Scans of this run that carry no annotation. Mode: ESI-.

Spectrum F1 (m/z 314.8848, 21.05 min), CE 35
271.050 3
274.893 12
296.874 100
314.884 100

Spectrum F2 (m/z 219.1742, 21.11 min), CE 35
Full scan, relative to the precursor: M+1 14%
67.048 1
153.959 1
219.174 100

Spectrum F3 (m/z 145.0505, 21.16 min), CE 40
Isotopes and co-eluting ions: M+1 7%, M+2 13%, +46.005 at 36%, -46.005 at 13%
65.013 84
82.039 35
85.028 29
87.007 39
105.044 60
106.040 100
118.040 25
120.019 36
120.055 48
121.039 51

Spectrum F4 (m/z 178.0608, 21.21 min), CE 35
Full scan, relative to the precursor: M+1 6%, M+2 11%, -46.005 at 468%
65.997 43
68.012 51
82.040 52
84.044 49
109.040 100
110.034 41
122.966 47
136.051 53
152.045 58
161.044 56

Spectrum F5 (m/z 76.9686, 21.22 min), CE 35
58.970 3
59.966 1
59.984 3
76.969 100

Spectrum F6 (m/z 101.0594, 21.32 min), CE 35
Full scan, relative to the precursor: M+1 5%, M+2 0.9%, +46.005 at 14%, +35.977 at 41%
59.012 86
63.066 86
63.114 87
63.185 92
68.197 100

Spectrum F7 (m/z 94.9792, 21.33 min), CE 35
58.970 3
76.969 100
94.979 40

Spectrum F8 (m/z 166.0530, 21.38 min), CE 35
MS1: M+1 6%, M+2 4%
68.994 1
79.956 40
80.964 3
166.053 100

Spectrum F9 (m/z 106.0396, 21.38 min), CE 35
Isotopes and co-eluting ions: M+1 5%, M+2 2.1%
64.018 8
65.013 20
65.997 3
79.029 2
106.040 100

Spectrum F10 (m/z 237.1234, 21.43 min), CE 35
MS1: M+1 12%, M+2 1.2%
101.956 1
131.074 1
137.070 1
150.127 2
193.133 17
235.050 1
237.124 100

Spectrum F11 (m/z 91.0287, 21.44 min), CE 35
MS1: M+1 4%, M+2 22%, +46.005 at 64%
50.002 1
58.903 1
63.084 1
64.018 5
65.013 11
71.988 1
74.989 29
75.961 5
91.029 100

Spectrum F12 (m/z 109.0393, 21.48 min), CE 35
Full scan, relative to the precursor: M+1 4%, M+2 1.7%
58.028 7
65.997 10
67.017 9
67.029 9
68.013 100
68.997 6
70.028 6
83.012 9
83.024 14
83.049 5

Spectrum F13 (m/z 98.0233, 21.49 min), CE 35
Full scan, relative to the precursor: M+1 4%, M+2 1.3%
57.033 1
66.008 2
68.994 2
70.028 2
71.025 1
79.003 1
98.023 100

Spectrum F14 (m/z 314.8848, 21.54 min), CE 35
232.195 2
274.892 17
296.840 3
296.874 90
314.884 100

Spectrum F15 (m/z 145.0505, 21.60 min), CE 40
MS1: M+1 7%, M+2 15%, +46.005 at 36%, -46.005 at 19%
65.013 89
65.997 45
67.029 31
81.044 26
82.040 29
87.007 29
105.044 81
106.040 100
120.019 38
121.039 60

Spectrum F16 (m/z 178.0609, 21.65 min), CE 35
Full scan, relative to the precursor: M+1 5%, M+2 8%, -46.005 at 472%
65.997 64
82.039 93
83.023 70
96.007 75
109.039 100
110.034 78
118.040 59
135.936 54
136.051 64
152.045 61

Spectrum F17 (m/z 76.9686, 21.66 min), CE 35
58.970 3
59.966 1
59.984 3
76.969 100

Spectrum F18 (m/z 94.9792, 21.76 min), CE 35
58.970 3
76.969 100
94.979 40

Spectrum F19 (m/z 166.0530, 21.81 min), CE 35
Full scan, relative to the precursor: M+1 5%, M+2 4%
68.994 1
79.956 38
80.964 3
166.053 100

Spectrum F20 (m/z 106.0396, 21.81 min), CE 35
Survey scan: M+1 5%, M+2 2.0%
64.018 9
65.013 20
65.997 2
79.029 1
106.040 100

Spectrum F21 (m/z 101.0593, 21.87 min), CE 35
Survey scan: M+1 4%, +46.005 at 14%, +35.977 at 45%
56.994 6
57.033 1
60.992 4
73.028 1
73.039 1
83.023 1
92.057 1
101.059 100

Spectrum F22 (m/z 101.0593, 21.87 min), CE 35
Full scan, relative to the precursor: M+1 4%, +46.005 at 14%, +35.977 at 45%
51.774 84
53.937 78
55.387 86
56.694 74
59.012 100
74.075 99

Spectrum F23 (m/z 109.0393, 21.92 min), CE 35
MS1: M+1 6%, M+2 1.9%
58.028 4
65.997 5
67.029 7
68.013 100
68.996 5
70.028 4
83.023 5
83.049 5
84.008 5
109.039 4

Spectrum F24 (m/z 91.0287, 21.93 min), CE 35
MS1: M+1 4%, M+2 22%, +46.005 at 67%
50.002 2
64.018 6
65.013 12
72.008 1
73.010 1
74.989 31
75.961 5
91.029 100

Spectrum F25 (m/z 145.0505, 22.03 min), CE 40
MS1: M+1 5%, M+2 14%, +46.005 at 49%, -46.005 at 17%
65.013 100
65.997 49
67.029 24
87.007 26
105.044 50
106.040 75
120.019 28
120.044 24
120.055 33
121.039 53

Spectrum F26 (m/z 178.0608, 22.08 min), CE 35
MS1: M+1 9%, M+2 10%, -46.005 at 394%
65.997 49
67.029 40
82.039 52
87.008 55
109.039 69
122.966 54
123.018 43
136.051 59
152.045 100
161.045 51

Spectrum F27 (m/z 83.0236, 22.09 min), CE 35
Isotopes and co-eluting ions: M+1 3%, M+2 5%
56.000 1
65.013 4
65.997 1
83.024 100

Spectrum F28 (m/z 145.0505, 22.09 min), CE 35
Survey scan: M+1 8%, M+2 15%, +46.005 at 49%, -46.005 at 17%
65.013 22
65.997 17
77.013 20
81.044 18
91.029 14
105.045 48
116.024 16
119.024 100
119.033 15
120.019 17

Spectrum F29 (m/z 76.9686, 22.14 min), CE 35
58.970 3
59.966 1
59.984 3
76.969 100

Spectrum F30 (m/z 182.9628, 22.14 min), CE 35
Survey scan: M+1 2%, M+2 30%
98.024 9
109.935 10
112.959 100
118.040 10
143.048 14
152.827 11
156.056 31

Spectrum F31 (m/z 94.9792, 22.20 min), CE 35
58.970 3
76.969 100
94.979 40

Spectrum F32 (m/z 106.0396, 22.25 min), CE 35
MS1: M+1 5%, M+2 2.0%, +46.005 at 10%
64.018 9
65.013 21
65.997 3
79.029 2
106.040 100

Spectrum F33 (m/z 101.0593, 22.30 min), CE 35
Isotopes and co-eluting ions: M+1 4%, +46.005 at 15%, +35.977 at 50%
56.994 16
58.028 2
60.992 9
73.039 1
74.023 2
83.996 1
101.059 100

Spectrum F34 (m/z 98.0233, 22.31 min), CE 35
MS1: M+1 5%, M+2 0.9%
66.008 1
68.013 1
68.024 1
68.994 2
70.028 2
74.877 1
80.013 1
98.023 100

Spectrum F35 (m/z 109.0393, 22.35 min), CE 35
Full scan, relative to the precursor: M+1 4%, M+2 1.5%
58.028 6
65.997 5
67.017 3
67.029 9
68.013 100
83.024 6
83.049 7
84.044 3
88.965 3
96.031 5

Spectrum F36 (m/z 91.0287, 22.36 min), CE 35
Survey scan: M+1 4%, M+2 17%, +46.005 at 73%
50.002 2
64.018 6
65.013 11
74.989 29
75.961 5
83.941 1
91.029 100

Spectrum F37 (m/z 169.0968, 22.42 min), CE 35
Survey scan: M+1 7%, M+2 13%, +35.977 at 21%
68.013 3
68.024 2
71.012 7
95.899 3
98.023 2
125.096 7
136.113 2
142.039 5
150.969 14
169.097 100

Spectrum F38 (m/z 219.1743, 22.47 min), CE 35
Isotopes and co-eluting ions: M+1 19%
140.940 1
150.945 1
219.174 100

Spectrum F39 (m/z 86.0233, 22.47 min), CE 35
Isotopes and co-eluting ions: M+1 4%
65.337 3
86.023 100

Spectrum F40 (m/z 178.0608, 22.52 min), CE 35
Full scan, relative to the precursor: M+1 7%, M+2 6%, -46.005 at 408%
82.039 100
94.991 61
95.023 71
97.039 57
98.023 47
109.039 71
110.034 55
125.034 46
136.050 90
152.046 82

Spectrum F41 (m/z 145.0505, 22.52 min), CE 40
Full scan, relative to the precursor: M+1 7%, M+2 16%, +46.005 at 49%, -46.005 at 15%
65.013 100
65.997 56
67.029 34
91.029 25
105.044 60
106.039 97
118.039 38
120.019 35
120.055 42
121.039 59

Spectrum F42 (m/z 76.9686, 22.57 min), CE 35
58.970 2
59.984 5
76.969 100

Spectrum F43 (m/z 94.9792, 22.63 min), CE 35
58.970 3
76.969 100
94.979 43

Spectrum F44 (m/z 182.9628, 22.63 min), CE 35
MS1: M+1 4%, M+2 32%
91.082 13
112.960 100
112.984 23
156.055 28

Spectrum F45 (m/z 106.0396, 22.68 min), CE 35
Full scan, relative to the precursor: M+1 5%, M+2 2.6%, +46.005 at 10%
64.018 9
65.013 20
65.997 3
79.029 1
106.040 100

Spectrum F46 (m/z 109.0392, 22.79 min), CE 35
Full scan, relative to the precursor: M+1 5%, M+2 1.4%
58.028 6
65.997 6
67.029 13
68.013 100
68.997 4
71.981 3
83.023 7
83.049 6
84.008 5
96.032 4

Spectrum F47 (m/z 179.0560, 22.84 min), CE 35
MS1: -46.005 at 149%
56.994 14
73.985 5
74.995 100
122.966 9
140.977 8

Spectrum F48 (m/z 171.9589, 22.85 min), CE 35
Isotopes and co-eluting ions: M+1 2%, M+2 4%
65.013 6
65.995 24
89.013 3
94.979 3
130.040 5
145.039 6
145.049 4
154.946 100
154.958 28

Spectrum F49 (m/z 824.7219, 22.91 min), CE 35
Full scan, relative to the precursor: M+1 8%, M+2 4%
124.876 8
188.938 42
206.948 40
294.902 19
312.911 9
400.866 30
506.827 41
612.795 100
712.332 9
718.761 19

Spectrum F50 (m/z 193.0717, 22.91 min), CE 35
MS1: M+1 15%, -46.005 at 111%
87.084 6
114.098 6
116.927 15
130.991 14
154.958 55
171.962 6
176.894 100
176.928 30
176.941 13
177.894 8

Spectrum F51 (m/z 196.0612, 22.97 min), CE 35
60.967 14
90.990 26
117.928 19
153.131 18
169.050 33
177.894 100
177.928 30
196.063 67

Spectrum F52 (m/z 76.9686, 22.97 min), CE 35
59.966 1
59.984 1
76.968 100

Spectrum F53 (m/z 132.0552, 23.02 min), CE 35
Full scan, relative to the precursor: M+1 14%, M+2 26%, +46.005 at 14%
53.926 5
65.013 24
67.029 7
91.029 23
92.013 5
92.024 10
106.039 23
107.024 12
115.919 100
116.920 6

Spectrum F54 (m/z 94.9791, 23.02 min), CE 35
76.969 100
94.979 24

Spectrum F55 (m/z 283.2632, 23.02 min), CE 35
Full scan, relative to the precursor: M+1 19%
283.263 100

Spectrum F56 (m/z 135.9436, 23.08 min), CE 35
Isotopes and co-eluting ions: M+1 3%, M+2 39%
109.940 100
135.944 65

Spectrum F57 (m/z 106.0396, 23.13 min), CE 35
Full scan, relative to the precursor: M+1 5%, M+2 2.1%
62.069 1
64.018 9
65.013 19
84.948 1
85.962 1
106.040 100

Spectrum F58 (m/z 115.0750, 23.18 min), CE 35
59.012 8
59.984 13
71.012 26
71.049 23
73.039 8
87.055 9
99.924 9
115.075 100

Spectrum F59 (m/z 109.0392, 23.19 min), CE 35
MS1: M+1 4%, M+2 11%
50.664 74
68.013 92
71.527 69
74.388 64
76.804 67
83.049 100

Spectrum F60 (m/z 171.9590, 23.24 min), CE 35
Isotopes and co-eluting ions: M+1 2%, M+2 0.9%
65.995 77
154.946 100
154.958 89

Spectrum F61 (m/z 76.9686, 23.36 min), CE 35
58.970 1
59.966 1
76.969 100

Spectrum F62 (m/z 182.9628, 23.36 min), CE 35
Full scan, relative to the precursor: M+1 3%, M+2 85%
55.426 10
62.336 12
63.629 11
75.753 11
112.960 100
160.175 12

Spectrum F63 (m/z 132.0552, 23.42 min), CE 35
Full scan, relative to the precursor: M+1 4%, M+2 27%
65.013 13
68.994 5
80.964 11
91.029 10
106.040 8
115.919 100
116.919 12
116.928 4
129.982 4

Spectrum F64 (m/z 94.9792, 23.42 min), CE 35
76.969 100
94.979 48

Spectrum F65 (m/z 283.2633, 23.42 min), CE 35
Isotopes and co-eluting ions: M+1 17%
274.937 2
283.263 100

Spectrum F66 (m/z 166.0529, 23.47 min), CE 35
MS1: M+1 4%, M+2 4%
68.994 1
79.956 36
80.964 3
166.053 100

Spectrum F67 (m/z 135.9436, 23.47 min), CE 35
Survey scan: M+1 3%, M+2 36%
109.941 100
135.944 71

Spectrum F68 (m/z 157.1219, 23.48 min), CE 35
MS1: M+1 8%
65.013 3
94.991 6
113.059 9
128.939 2
130.040 6
134.972 12
157.122 100

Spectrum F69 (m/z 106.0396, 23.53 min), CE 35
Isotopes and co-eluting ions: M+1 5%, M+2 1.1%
64.018 7
65.013 16
79.028 1
106.040 100

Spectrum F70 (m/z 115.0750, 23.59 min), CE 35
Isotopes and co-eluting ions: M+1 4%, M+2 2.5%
59.984 7
65.013 5
71.012 28
71.049 21
89.013 8
97.028 5
99.924 16
115.075 100

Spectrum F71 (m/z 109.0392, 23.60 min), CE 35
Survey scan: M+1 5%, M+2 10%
55.944 75
62.229 100
75.777 97
76.949 74
93.646 85

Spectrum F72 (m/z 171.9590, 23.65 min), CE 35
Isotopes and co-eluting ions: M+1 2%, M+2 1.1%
65.995 100
87.990 23
154.945 95
154.959 69

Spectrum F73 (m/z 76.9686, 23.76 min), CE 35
59.966 1
76.969 100

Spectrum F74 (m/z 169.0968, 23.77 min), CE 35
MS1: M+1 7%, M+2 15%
62.050 2
69.021 2
71.012 7
82.028 3
125.096 6
130.057 3
140.069 3
169.097 100

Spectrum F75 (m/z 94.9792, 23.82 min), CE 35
76.969 100
94.979 51

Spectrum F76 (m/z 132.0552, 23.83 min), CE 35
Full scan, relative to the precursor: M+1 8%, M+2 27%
65.013 7
71.979 3
80.964 9
91.029 7
92.024 3
106.040 10
107.023 3
115.919 100
116.919 9

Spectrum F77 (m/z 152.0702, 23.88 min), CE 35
79.956 67
80.963 39
82.027 37
122.036 72
152.070 100

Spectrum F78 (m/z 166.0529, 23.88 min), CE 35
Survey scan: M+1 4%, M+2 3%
68.994 1
79.956 39
80.964 3
166.053 100

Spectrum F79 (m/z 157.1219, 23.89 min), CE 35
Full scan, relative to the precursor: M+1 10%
50.950 1
65.013 3
94.991 2
113.059 8
113.096 2
128.918 2
130.040 3
134.971 11
157.122 100

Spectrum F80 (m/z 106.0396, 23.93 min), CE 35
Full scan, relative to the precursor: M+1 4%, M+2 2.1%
64.018 9
65.013 15
80.037 1
106.040 100

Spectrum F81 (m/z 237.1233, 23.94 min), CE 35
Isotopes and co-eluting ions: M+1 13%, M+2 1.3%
91.090 1
106.134 1
188.938 6
193.133 17
206.949 4
237.124 100

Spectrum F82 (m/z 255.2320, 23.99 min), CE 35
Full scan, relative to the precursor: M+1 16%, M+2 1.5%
166.053 2
255.232 100

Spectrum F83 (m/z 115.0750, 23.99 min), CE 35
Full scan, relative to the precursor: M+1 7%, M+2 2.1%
59.984 7
71.012 23
71.049 22
73.039 4
84.941 3
87.055 4
99.924 19
115.075 100

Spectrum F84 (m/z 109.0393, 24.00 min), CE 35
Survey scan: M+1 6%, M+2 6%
51.019 39
68.013 100
69.033 48
73.003 55
83.023 51

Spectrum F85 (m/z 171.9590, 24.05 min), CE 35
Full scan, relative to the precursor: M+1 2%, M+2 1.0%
59.063 17
65.995 100
130.040 24
154.946 94
154.958 39

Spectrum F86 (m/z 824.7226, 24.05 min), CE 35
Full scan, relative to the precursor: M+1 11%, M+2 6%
110.969 13
179.010 15
235.213 14
269.749 13
400.867 19
506.829 52
612.793 100
718.758 22

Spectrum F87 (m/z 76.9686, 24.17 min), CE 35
59.966 1
76.969 100

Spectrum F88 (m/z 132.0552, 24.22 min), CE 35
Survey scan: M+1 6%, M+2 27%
65.013 7
68.994 7
80.964 7
91.029 10
92.024 5
93.082 4
106.040 10
115.919 100
116.919 5
122.073 3

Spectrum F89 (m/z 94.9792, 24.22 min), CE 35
76.969 100
94.979 55

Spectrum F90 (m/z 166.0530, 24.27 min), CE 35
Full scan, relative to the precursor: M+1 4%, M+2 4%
68.994 2
79.956 37
80.964 3
166.053 100

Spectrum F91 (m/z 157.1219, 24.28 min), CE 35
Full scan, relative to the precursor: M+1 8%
65.013 2
71.918 1
89.013 2
113.059 10
113.096 2
120.017 2
130.040 6
134.971 12
157.122 100

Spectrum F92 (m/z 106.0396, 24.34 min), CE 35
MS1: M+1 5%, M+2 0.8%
64.018 9
65.013 15
66.910 1
79.029 1
106.040 100

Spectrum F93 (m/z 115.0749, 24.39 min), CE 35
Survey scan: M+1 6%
59.013 3
59.984 8
71.012 18
71.049 19
97.028 4
99.925 17
104.000 4
115.075 100

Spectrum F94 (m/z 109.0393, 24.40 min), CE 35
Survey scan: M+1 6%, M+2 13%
56.470 79
65.396 84
100.321 100

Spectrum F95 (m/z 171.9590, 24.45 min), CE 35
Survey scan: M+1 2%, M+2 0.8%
65.995 100
130.040 19
154.946 70
154.958 24
162.908 17

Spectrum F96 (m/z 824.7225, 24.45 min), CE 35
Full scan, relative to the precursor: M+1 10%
57.993 11
82.941 11
327.029 12
382.245 16
400.866 21
506.831 44
585.850 12
612.794 100
718.754 17
821.485 18

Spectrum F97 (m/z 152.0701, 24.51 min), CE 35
79.956 46
122.036 83
152.070 100

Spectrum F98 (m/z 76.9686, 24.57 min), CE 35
59.966 1
76.969 100

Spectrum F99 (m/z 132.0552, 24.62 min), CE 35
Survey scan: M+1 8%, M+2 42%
64.017 3
65.013 12
80.964 5
91.029 9
94.980 4
106.039 13
115.847 4
115.919 100
116.920 7

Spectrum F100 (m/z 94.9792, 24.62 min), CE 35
76.969 100
94.979 55

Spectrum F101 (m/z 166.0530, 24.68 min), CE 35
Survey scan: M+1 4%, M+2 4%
68.994 1
79.956 36
80.964 3
166.053 100

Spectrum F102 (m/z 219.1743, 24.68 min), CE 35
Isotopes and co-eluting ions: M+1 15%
219.113 2
219.174 100

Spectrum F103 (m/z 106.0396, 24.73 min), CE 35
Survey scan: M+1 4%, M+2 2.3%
63.036 1
64.018 9
65.013 15
94.877 1
106.040 100

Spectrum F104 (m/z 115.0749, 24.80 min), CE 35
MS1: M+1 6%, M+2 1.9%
59.984 7
71.012 19
71.016 3
71.049 20
87.055 3
99.924 13
111.895 4
115.075 100

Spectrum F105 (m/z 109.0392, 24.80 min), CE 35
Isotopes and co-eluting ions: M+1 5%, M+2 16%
51.243 84
62.439 75
63.814 67
68.801 68
83.049 100
92.037 80
96.407 79
97.560 79

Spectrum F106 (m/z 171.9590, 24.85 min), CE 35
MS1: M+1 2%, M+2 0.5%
65.995 91
112.994 16
154.946 100
154.957 21

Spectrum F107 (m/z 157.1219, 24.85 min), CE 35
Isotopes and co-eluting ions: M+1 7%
65.013 2
71.049 1
79.078 1
113.059 11
130.040 3
134.972 8
157.122 100

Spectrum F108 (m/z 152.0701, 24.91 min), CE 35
50.963 21
56.941 27
80.964 33
83.873 28
108.985 26
122.036 70
136.848 30
152.070 100

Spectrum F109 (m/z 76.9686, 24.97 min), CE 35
59.966 1
76.969 100

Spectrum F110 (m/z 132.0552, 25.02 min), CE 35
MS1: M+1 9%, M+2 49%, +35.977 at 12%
65.013 6
80.963 5
91.029 6
106.040 9
115.919 100
116.919 7

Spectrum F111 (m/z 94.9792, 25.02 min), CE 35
76.969 100
94.979 62

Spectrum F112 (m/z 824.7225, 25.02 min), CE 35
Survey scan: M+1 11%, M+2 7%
57.900 11
123.864 12
175.139 12
188.938 22
249.095 13
381.040 17
400.865 15
506.831 57
612.795 100
702.828 16

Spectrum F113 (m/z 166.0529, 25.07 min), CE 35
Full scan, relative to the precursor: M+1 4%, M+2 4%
68.994 1
79.956 37
80.964 3
166.053 100

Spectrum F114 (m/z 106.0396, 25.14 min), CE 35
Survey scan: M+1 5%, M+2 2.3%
64.018 10
65.013 16
86.997 1
106.040 100

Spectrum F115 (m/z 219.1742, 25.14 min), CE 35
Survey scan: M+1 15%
219.113 2
219.174 100

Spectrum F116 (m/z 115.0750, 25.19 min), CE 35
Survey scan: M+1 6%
59.984 5
71.012 23
71.049 21
87.055 5
99.924 17
115.075 100

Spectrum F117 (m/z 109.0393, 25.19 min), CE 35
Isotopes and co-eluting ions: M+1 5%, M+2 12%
67.052 59
68.013 76
78.942 58
83.049 100
85.979 57
89.081 53
100.924 77
102.896 71

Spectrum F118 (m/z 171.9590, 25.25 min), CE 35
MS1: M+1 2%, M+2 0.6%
51.961 15
65.995 100
98.934 17
108.042 21
154.946 95

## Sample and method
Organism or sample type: Mus musculus
Mass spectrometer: Thermo Q Exactive Orbitrap
Genotype: Akita (diabetic dam)
Method: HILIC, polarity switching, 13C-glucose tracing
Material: placenta
This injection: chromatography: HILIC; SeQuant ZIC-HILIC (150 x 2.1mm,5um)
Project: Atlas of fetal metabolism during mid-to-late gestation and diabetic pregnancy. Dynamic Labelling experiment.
